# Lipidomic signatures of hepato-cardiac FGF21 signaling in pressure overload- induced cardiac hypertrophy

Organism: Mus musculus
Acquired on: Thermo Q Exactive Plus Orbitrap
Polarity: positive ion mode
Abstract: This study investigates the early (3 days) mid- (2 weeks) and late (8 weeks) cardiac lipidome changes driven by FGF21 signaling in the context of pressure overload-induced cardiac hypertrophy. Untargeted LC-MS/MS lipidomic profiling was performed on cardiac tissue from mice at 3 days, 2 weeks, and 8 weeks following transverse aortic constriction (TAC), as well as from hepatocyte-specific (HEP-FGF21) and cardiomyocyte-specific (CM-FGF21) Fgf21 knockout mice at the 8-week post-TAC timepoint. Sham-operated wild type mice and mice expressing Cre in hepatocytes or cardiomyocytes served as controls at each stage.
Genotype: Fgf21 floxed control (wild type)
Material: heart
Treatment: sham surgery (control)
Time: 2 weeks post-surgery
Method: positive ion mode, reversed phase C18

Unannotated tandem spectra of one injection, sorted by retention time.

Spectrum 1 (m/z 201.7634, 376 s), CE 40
* (53.9147, 90)
* (86.1978, 100)
* (90.7085, 94)
* (124.7988, 96)
* (135.8453, 95)

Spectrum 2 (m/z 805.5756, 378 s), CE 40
* (80.9869, 96)
* (184.0739, 94)
* (239.2041, 98)
* (260.1710, 99)
* (372.7351, 88)
* (779.2533, 100)

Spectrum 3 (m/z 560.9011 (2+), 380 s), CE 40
* (81.0704, 34)
* (84.0814, 51)
* (102.0918, 57)
* (123.1169, 35)
* (159.0652, 26)
* (202.1073, 26)
* (216.1235, 30)
* (283.2621, 34)
* (340.3199, 36)
* (560.9025, 100)

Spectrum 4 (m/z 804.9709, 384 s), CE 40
* (86.0970, 36)
* (98.9847, 5)
* (124.9999, 28)
* (184.0731, 100)
* (185.0776, 6)
* (565.2634, 6)

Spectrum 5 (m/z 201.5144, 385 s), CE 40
* (58.9709, 69)
* (67.0299, 70)
* (141.9594, 100)
* (192.0083, 87)

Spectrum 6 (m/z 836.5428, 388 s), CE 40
* (67.0550, 19)
* (79.0548, 17)
* (81.0705, 15)
* (86.0970, 32)
* (91.0547, 28)
* (124.9999, 20)
* (184.0731, 72)
* (185.0766, 29)
* (186.0775, 24)
* (651.5341, 100)

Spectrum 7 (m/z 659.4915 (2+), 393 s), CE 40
* (102.0917, 72)
* (123.1169, 18)
* (128.1069, 5)
* (145.0493, 6)
* (202.1073, 10)
* (311.2925, 18)
* (368.3518, 23)
* (659.4917, 100)
* (868.5465, 6)
* (1134.7920, 4)

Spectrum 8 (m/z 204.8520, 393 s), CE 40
* (51.3745, 18)
* (135.0800, 18)
* (149.0237, 100)
* (159.2433, 21)
* (160.9208, 17)
* (185.3367, 17)

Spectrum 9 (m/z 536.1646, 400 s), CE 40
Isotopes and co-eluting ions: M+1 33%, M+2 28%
* (73.0474, 29)
* (91.0580, 29)
* (149.0446, 24)
* (167.0549, 28)
* (225.0427, 15)
* (281.0485, 19)
* (283.0299, 21)
* (299.0610, 100)
* (344.9749, 22)
* (415.0347, 19)

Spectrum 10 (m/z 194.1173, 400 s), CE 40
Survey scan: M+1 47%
* (58.0660, 22)
* (107.0492, 16)
* (135.0439, 89)
* (148.1117, 5)
* (149.0596, 4)
* (194.1172, 100)

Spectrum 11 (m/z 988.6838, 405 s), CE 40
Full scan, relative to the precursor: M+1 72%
* (85.1015, 5)
* (102.1280, 100)
* (627.5321, 8)

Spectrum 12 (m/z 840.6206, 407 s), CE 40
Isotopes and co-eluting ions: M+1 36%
* (60.0816, 5)
* (86.0969, 27)
* (91.0547, 4)
* (124.9998, 18)
* (184.0730, 100)
* (651.5345, 16)
* (782.5659, 10)

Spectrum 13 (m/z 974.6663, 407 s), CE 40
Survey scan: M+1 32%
* (88.1126, 100)

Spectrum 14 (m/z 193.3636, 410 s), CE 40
* (50.3845, 78)
* (56.2756, 92)
* (62.6972, 88)
* (63.4288, 69)
* (68.7233, 77)
* (79.0546, 100)
* (116.4804, 80)
* (133.1004, 81)
* (135.2357, 96)

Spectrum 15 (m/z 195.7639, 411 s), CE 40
* (55.1129, 42)
* (65.1790, 35)
* (88.4223, 43)
* (96.5805, 100)
* (123.1639, 37)
* (154.7915, 39)
* (172.9010, 39)

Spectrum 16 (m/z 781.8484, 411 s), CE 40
* (60.0816, 5)
* (86.0969, 24)
* (124.9998, 18)
* (184.0730, 100)

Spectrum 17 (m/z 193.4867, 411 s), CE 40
* (53.6935, 58)
* (96.5801, 100)
* (103.7192, 64)
* (131.4570, 55)
* (135.0437, 60)
* (180.4545, 54)

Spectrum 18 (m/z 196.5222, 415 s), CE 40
* (50.1891, 73)
* (53.8125, 78)
* (70.3904, 100)
* (137.1600, 81)
* (138.2005, 75)
* (155.7646, 85)
* (166.6318, 83)
* (181.3756, 89)

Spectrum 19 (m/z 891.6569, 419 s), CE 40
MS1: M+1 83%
* (91.0547, 4)
* (102.1281, 100)
* (649.5187, 44)

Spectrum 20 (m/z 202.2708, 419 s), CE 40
* (50.3411, 90)
* (109.3797, 88)
* (118.2968, 86)
* (146.6758, 100)
* (159.9974, 99)

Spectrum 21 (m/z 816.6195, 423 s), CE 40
* (60.0816, 4)
* (86.0970, 30)
* (124.9999, 20)
* (184.0731, 100)
* (675.5366, 4)
* (758.5662, 6)

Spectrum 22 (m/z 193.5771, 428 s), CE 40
* (53.2121, 26)
* (78.1287, 26)
* (81.3012, 24)
* (135.0440, 100)
* (149.0591, 31)

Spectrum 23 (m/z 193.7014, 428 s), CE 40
* (58.0659, 38)
* (108.8765, 15)
* (135.0439, 100)

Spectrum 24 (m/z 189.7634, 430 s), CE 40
* (66.9345, 62)
* (149.0233, 100)
* (181.7910, 68)

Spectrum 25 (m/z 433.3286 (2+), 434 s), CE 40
* (81.0705, 29)
* (102.0919, 42)
* (123.1169, 40)
* (159.0648, 23)
* (202.1070, 28)
* (216.1229, 35)
* (311.2921, 41)
* (326.2682, 60)
* (368.3510, 35)
* (433.3289, 100)

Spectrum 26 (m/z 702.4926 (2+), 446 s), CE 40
* (99.0445, 11)
* (102.0916, 26)
* (123.1169, 20)
* (145.0491, 9)
* (159.0647, 12)
* (202.1068, 18)
* (216.1226, 23)
* (283.2621, 23)
* (340.3201, 27)
* (702.4913, 100)

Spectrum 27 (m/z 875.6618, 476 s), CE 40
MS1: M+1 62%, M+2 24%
* (67.0551, 5)
* (93.0704, 4)
* (102.1280, 100)
* (385.2731, 25)
* (390.2748, 8)

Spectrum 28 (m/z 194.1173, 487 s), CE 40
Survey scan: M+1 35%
* (58.0660, 24)
* (107.0492, 14)
* (134.0961, 4)
* (135.0440, 100)
* (176.1067, 4)
* (194.1172, 100)

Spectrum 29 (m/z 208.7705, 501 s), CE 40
* (108.0078, 100)

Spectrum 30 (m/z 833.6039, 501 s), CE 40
* (61.9540, 32)
* (86.0969, 43)
* (184.0739, 100)
* (328.8178, 38)
* (382.0512, 45)
* (384.2707, 41)
* (406.8425, 40)
* (440.1892, 34)

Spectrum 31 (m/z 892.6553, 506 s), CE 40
* (86.0970, 28)
* (98.9843, 6)
* (124.9999, 22)
* (184.0731, 100)
* (834.5963, 14)

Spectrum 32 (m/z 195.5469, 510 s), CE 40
* (70.7051, 27)
* (73.3888, 30)
* (74.6163, 32)
* (89.0601, 100)
* (89.0653, 35)
* (122.2485, 33)

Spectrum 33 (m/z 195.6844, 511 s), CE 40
* (50.1322, 90)
* (57.9481, 88)
* (59.8731, 96)
* (85.5095, 77)
* (87.7970, 85)
* (106.0587, 100)
* (167.5742, 84)

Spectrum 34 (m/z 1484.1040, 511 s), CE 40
* (124.9998, 22)
* (184.0730, 100)
* (734.5688, 38)

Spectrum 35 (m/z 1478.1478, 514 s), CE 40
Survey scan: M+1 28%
* (124.9999, 19)
* (184.0731, 100)
* (734.5688, 12)
* (744.5897, 20)
* (1478.1473, 18)

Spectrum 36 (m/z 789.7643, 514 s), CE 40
* (60.0816, 5)
* (86.0970, 25)
* (98.9846, 4)
* (124.9999, 19)
* (184.0731, 100)

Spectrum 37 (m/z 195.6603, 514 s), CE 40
* (52.4696, 88)
* (53.5926, 94)
* (54.2924, 100)
* (56.3817, 97)
* (64.3972, 98)
* (108.2340, 100)
* (111.2800, 90)
* (112.0046, 94)
* (116.7444, 99)

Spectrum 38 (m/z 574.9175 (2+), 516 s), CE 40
* (81.0704, 36)
* (84.0813, 25)
* (102.0916, 37)
* (123.1169, 37)
* (202.1067, 34)
* (216.1224, 27)
* (311.2932, 39)
* (368.3503, 34)
* (467.8570, 38)
* (574.9181, 100)

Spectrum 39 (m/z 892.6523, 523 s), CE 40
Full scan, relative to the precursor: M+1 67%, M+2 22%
* (71.0734, 4)
* (86.0969, 27)
* (124.9998, 21)
* (184.0729, 100)
* (834.5936, 14)

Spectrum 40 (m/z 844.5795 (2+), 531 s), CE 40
* (123.1169, 16)
* (124.9989, 7)
* (145.0493, 16)
* (159.0656, 9)
* (184.0732, 29)
* (202.1068, 27)
* (216.1231, 15)
* (283.2628, 19)
* (340.3203, 25)
* (844.5746, 100)

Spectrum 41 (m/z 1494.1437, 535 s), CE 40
* (124.9998, 22)
* (184.0730, 100)
* (734.5688, 19)
* (760.5837, 19)
* (1494.1439, 23)

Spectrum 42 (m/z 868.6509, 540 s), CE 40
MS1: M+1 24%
* (71.0736, 4)
* (86.0970, 31)
* (98.9846, 4)
* (124.9999, 21)
* (184.0732, 100)
* (810.5958, 13)

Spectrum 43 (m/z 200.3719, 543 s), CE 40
* (74.0972, 100)
* (79.9201, 56)
* (90.9590, 60)
* (92.0865, 61)

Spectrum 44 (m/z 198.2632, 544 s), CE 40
* (50.9981, 62)
* (123.0812, 100)

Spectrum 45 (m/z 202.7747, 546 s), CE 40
* (69.8698, 100)
* (113.0783, 42)
* (148.0018, 46)
* (194.6836, 46)

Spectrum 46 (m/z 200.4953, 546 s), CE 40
* (82.2446, 97)
* (102.9443, 99)
* (166.7071, 100)

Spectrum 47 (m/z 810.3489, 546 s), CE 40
* (60.0816, 5)
* (86.0969, 25)
* (124.9998, 17)
* (184.0730, 100)

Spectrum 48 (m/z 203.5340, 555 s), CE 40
* (65.6094, 40)
* (68.4577, 38)
* (70.8558, 33)
* (82.9432, 46)
* (90.2918, 38)
* (90.3315, 44)
* (96.5876, 100)
* (125.6676, 38)
* (184.2876, 39)

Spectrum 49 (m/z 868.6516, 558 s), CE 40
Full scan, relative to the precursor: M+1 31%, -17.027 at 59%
* (86.0970, 26)
* (124.9997, 20)
* (184.0731, 100)
* (810.5979, 10)

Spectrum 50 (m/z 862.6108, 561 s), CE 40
* (60.0816, 5)
* (86.0970, 28)
* (124.9999, 20)
* (184.0730, 100)

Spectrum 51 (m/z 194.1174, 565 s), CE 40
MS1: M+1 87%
* (58.0660, 22)
* (107.0493, 20)
* (135.0439, 90)
* (149.0603, 5)
* (167.0999, 4)
* (176.1074, 6)
* (194.1172, 100)

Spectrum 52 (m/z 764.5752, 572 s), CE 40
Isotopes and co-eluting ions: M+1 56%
* (60.0816, 9)
* (102.1281, 100)

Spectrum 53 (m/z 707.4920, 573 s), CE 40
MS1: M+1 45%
* (57.0708, 49)
* (86.0969, 35)
* (99.0448, 37)
* (184.0736, 75)
* (264.8000, 43)
* (327.0760, 100)
* (439.2060, 77)
* (506.0541, 39)
* (608.3937, 45)
* (615.4909, 42)

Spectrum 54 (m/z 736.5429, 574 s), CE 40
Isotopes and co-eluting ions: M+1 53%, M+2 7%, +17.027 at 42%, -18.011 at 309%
* (74.0972, 100)
* (184.0732, 10)

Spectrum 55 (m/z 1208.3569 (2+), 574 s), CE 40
* (184.0732, 38)
* (502.3287, 27)
* (503.3335, 7)
* (506.3610, 11)
* (603.5338, 6)
* (1065.7261, 6)
* (1066.2113, 9)
* (1208.3568, 100)
* (1913.3646, 6)
* (1914.3435, 6)

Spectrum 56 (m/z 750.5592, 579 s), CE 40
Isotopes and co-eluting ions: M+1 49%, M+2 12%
* (88.1126, 100)

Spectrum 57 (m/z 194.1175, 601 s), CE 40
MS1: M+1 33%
* (58.0659, 21)
* (107.0496, 15)
* (133.0643, 4)
* (135.0440, 80)
* (148.1114, 5)
* (152.0692, 3)
* (176.1070, 6)
* (194.1172, 100)

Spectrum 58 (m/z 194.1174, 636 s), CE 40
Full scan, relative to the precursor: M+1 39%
* (58.0659, 23)
* (107.0494, 13)
* (135.0439, 90)
* (148.1114, 5)
* (149.0597, 6)
* (176.1065, 10)
* (194.1172, 100)

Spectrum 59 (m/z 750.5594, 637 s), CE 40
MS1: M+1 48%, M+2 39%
* (88.1126, 100)
* (184.0728, 4)

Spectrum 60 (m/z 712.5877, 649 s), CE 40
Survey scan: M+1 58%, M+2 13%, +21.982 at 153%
* (53.5988, 40)
* (88.1125, 100)
* (101.4128, 47)
* (127.3215, 39)
* (632.9352, 44)
* (646.4139, 43)
